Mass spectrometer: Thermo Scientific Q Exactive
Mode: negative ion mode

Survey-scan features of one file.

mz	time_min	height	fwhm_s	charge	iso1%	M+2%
173.004	4.00	1.1e5	5	-	-	-
309.175	4.00	8.8e4	24	-	-	-
168.030	4.00	6.0e4	70	-	-	-
279.164	4.00	5.4e4	26	-	-	-
191.980	4.00	5.3e4	10	-	-	-
353.201	4.00	4.8e4	22	-	-	-
329.153	4.00	4.7e4	19	-	-	-
243.054	4.00	3.9e4	5	-	-	-
118.918	4.00	3.4e4	30	-	-	-
122.976	4.00	3.3e4	33	-	-	-
106.981	4.00	3.3e4	9	-	-	-
166.051	4.01	3.7e5	7	1	8	-
327.077	4.01	1.7e5	16	-	-	-
421.227	4.01	1.3e5	25	1	25	-
84.009	4.01	1.2e5	16	-	-	-
141.011	4.01	8.4e4	25	-	-	-
100.946	4.01	8.4e4	20	-	-	-
300.115	4.01	8.1e4	7	-	-	-
248.080	4.01	8.1e4	16	-	-	-
295.228	4.01	8.0e4	17	-	-	-
124.984	4.01	6.8e4	5	-	-	-
248.034	4.01	4.6e4	10	-	-	-
213.964	4.01	4.1e4	21	-	-	-
241.039	4.01	4.1e4	7	-	-	-
135.945	4.01	3.9e4	17	-	-	-
180.013	4.01	3.5e4	3	-	-	-
217.062	4.04	3.9e5	6	-	-	-
169.098	4.04	3.1e5	7	-	-	-
173.072	4.04	2.9e5	6	-	-	-
87.009	4.04	2.7e5	20	-	-	-
333.092	4.04	2.7e5	7	-	-	-
393.278	4.04	2.4e5	7	1	19	31
142.087	4.04	2.4e5	7	-	-	-
365.247	4.04	2.0e5	7	1	15	46
97.965	4.04	1.4e5	7	-	-	-
131.038	4.04	1.1e5	5	-	-	-
372.304	4.04	7.7e4	6	-	-	-
369.069	4.04	7.6e4	5	-	-	-
212.129	4.04	6.3e4	7	-	-	-
200.093	4.04	6.2e4	6	-	-	-
253.145	4.04	6.0e4	5	-	-	-
279.160	4.04	5.7e4	6	-	-	-
144.035	4.04	5.6e4	37	-	-	-
99.962	4.04	5.2e4	6	-	-	-
201.104	4.04	5.0e4	5	-	-	-
147.012	4.04	4.7e4	17	-	-	-
255.197	4.04	4.6e4	13	-	-	-
289.102	4.04	4.2e4	5	-	-	-
170.051	4.04	4.1e4	5	-	-	-
117.046	4.04	4.1e4	24	-	-	-
277.095	4.04	3.9e4	8	-	-	-
87.973	4.06	4.0e5	7	-	-	-
146.061	4.06	3.6e5	7	-	-	-
144.970	4.06	3.4e5	7	-	-	-
254.023	4.06	3.1e5	6	-	-	-
162.020	4.06	3.1e5	9	-	-	-
299.260	4.06	2.9e5	6	-	-	-
89.970	4.06	2.7e5	6	-	-	-
149.061	4.06	2.1e5	6	-	-	-
123.949	4.06	1.9e5	6	-	-	-
125.946	4.06	1.9e5	6	-	-	-
248.980	4.06	1.8e5	6	-	-	-
165.019	4.06	1.7e5	14	-	-	-
250.977	4.06	1.3e5	6	-	-	-
301.983	4.06	1.3e5	6	-	-	-
246.983	4.06	1.3e5	6	-	-	-
199.970	4.06	1.2e5	6	-	-	-
74.940	4.06	1.2e5	7	-	-	-
256.020	4.06	1.0e5	4	-	-	-
303.980	4.06	9.9e4	6	-	-	-
462.990	4.06	9.0e4	6	-	-	-
227.166	4.06	8.4e4	8	-	-	-
106.923	4.06	8.3e4	6	-	-	-
222.011	4.06	8.0e4	9	-	-	-
460.993	4.06	7.5e4	6	-	-	-
118.066	4.06	7.3e4	6	-	-	-
311.223	4.06	6.6e4	6	-	-	-
131.071	4.06	6.6e4	25	-	-	-
254.071	4.06	5.2e4	6	-	-	-
189.067	4.06	5.1e4	13	-	-	-
267.197	4.06	4.9e4	6	-	-	-
146.032	4.06	4.7e4	22	-	-	-
176.035	4.06	3.7e4	58	-	-	-
163.015	4.06	3.6e4	10	-	-	-
146.025	4.09	3.7e5	36	1	10	-
116.051	4.09	3.6e5	9	-	-	-
255.055	4.09	3.1e5	6	-	-	-
171.103	4.09	3.1e5	9	-	-	-
195.089	4.09	3.0e5	6	-	-	-
233.003	4.09	3.0e5	7	-	-	-
93.035	4.09	2.6e5	15	-	-	-
271.228	4.09	2.6e5	6	-	-	-
283.097	4.09	2.6e5	6	-	-	-
183.041	4.09	2.2e5	4	-	-	-
766.541	4.09	2.1e5	7	1	47	-
188.035	4.09	2.1e5	9	-	-	-
136.040	4.09	1.9e5	10	-	-	-
279.099	4.09	1.9e5	6	-	-	-
71.014	4.09	1.8e5	83	-	-	-
229.044	4.09	1.6e5	6	-	-	-
